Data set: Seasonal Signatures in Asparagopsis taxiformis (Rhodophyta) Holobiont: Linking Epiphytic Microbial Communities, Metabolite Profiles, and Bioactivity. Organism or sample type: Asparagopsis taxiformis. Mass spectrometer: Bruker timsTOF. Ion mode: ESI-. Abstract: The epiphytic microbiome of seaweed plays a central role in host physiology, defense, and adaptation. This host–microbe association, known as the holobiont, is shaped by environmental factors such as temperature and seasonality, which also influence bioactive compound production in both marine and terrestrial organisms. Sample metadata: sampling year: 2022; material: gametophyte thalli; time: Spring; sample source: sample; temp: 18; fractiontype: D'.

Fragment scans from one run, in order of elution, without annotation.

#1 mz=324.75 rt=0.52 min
126.91 100
218.83 76
226.84 41
220.83 40
174.84 39
170.85 35
220.91 17
180.83 15
103.00 14
216.84 13
222.90 12
214.84 12
253.09 12
241.14 12
204.91 11
143.00 11
219.91 11
227.05 11

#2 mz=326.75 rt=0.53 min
126.91 100
220.83 32
144.91 19
170.85 14
170.85 14
101.06 13
119.04 13
120.91 13

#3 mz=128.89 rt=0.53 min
126.91 100

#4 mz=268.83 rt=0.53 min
126.90 100
188.92 17
146.93 16
144.93 16
220.83 12
190.92 11
250.89 8
221.83 6
121.03 6
183.03 4
163.04 4
144.91 4
126.99 4
144.94 4

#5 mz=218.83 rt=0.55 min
174.84 100
172.84 3
126.90 3
173.85 2
175.85 1

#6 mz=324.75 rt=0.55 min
126.91 100
161.05 25

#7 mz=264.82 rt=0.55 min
126.91 100
220.83 64
218.83 54
172.84 4
174.84 2
221.84 1

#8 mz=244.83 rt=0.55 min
172.84 100

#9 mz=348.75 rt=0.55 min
142.91 100
224.84 54
222.84 49
144.91 40
126.91 39
268.83 30
266.83 28
270.83 23
182.82 20
184.82 18
208.85 16
267.83 13
188.90 12
182.97 11
221.77 11

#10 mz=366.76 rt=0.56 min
172.84 100
182.82 92
126.91 91
184.82 83
204.92 77
170.85 66
260.05 48

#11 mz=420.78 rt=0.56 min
126.90 100
294.69 42
225.86 39
223.86 37
124.99 26
292.69 25
166.92 19
180.70 18
176.92 17
172.84 15
178.92 15
204.90 14
222.91 14
262.74 13
302.84 12

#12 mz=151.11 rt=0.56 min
108.04 100

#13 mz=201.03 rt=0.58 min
157.08 100

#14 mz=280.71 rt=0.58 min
202.84 100
174.84 64
182.82 32
126.90 29
128.00 25

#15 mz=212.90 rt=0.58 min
170.85 100

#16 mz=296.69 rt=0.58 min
172.84 100
126.91 44
216.83 40
214.83 35
296.69 23
170.84 22

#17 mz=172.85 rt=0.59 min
172.84 100
128.89 36

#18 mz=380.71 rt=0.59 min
126.91 100
380.71 14

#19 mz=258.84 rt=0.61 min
258.84 100
198.84 46

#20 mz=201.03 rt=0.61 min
201.03 100

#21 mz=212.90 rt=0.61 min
170.84 100

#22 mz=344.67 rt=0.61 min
126.90 100
217.77 36
344.68 32
142.91 29
265.82 24
290.97 17
225.61 15
219.77 11
265.84 11

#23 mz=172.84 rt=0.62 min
128.89 100
172.84 69

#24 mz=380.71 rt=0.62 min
126.90 100
380.71 43

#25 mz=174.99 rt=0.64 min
132.98 100
174.84 75

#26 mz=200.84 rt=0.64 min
174.99 100
157.04 48
156.98 44
160.98 41
158.04 30

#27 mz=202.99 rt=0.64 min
174.99 100
156.98 99

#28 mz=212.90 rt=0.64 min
170.85 100

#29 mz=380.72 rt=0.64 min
126.91 100
380.71 13

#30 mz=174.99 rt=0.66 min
132.98 100

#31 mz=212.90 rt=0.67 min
170.85 100

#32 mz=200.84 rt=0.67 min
120.91 100

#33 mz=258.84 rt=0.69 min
120.91 100
258.84 80

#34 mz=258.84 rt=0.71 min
258.84 100
120.91 80

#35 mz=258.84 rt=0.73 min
258.84 100

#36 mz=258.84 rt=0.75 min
258.84 100
108.20 90

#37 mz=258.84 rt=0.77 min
258.84 100

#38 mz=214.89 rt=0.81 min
170.85 100

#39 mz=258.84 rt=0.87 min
120.91 100
258.85 79
258.84 60

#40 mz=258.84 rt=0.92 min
120.91 100
258.85 97
258.84 35

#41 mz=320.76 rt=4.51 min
126.91 100

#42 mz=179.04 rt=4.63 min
178.85 100
136.02 52

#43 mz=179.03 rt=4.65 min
178.85 100

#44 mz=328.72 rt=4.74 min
160.84 100

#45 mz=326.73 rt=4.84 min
160.84 100
126.90 60

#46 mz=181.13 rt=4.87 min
180.84 100
181.16 68

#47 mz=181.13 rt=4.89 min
180.84 100
138.37 71

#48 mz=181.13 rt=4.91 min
180.84 100

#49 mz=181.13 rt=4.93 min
180.84 100

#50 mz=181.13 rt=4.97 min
180.84 100

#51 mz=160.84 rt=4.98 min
116.93 100

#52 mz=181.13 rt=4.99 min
180.84 100

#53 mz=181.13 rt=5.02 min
180.85 100
180.84 83

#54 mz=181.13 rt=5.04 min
180.84 100

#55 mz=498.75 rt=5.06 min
114.98 100
280.91 51
166.92 27
113.99 27
282.91 26
208.93 14
281.91 14
164.92 13
200.98 11
126.90 9
129.00 9
128.00 7
258.90 5
199.99 5
172.84 5

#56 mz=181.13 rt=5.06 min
180.84 100

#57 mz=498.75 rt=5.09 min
114.98 100
280.91 30
113.99 24
282.91 19
164.92 16
129.00 15
210.92 10
200.98 9
166.92 7
126.91 6
216.83 5
279.91 5
208.93 4
281.91 4
172.84 4
199.94 3
128.01 3
115.99 3

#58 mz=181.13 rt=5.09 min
180.84 100

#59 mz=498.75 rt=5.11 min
114.98 100
280.91 47
113.99 41
200.99 24
164.92 16
166.92 16
279.92 16
282.91 16
281.91 13
129.00 8
210.92 7
126.91 6
464.76 5
232.88 5
208.92 4
128.00 4
232.93 4

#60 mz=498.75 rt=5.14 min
114.98 100
280.91 36
282.91 28
113.99 27
129.00 14
200.99 14
166.92 11
281.91 7
279.91 6
164.92 5
126.90 5
128.00 4
115.99 3
210.92 3

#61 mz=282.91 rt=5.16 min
189.04 100
164.07 98

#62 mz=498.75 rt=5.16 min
114.98 100
280.91 43
164.92 23
113.99 17
282.91 16
279.92 14
200.99 11
129.00 11
166.91 11
128.00 8
281.91 8
126.91 7
208.93 6
199.99 5
116.99 5
170.84 4
115.99 4
281.36 2

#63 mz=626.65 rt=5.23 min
126.91 100
408.81 52
406.81 33
290.81 15
407.82 14
292.82 13
114.98 13
200.99 12
280.89 9
439.75 9
326.95 8
194.08 7
336.82 7
278.90 7

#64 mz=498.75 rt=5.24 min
114.98 100
280.91 47
282.91 26
113.99 24
164.92 18
200.99 17
129.00 12
166.92 11
279.91 8
281.91 8
199.99 4
209.93 4
210.92 3
128.00 3
261.89 3
437.57 3
164.93 3
283.92 3

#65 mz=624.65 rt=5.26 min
126.91 100
408.81 39
406.81 32
290.82 25
407.81 23
292.82 22
405.81 22
114.99 11
278.90 6

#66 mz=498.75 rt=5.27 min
114.98 100
280.91 39
113.99 24
282.91 17
166.92 12
164.92 11
200.98 10
279.91 8
281.91 7
126.91 7
129.00 6
208.93 5
199.99 4
128.00 3
210.93 3
209.93 3
115.99 3
165.04 2

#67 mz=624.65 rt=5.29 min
126.90 100
406.81 84
290.82 33
408.81 32
292.81 20
405.81 19
113.99 15
114.98 14
199.98 11
280.89 10
242.83 8

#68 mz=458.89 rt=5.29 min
386.91 100
388.90 86
385.91 65
458.89 40
272.84 32

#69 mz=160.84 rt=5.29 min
160.84 100

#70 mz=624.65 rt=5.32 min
126.90 100
406.81 62
408.80 36
290.82 28
292.82 21
407.81 21
114.98 20
405.81 8
113.99 7
385.86 6
199.98 6
123.01 6
306.82 6
200.99 5
278.90 5

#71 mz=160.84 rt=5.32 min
117.93 100

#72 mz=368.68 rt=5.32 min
158.84 100
160.84 56
126.91 24

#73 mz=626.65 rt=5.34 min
126.91 100
408.81 55
406.81 44
292.81 32
114.98 15
290.81 13
409.81 13
407.79 10
407.81 8
279.90 6
280.89 6
190.91 5

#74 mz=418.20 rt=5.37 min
126.90 100
418.20 84
190.10 50
199.10 44
253.08 42
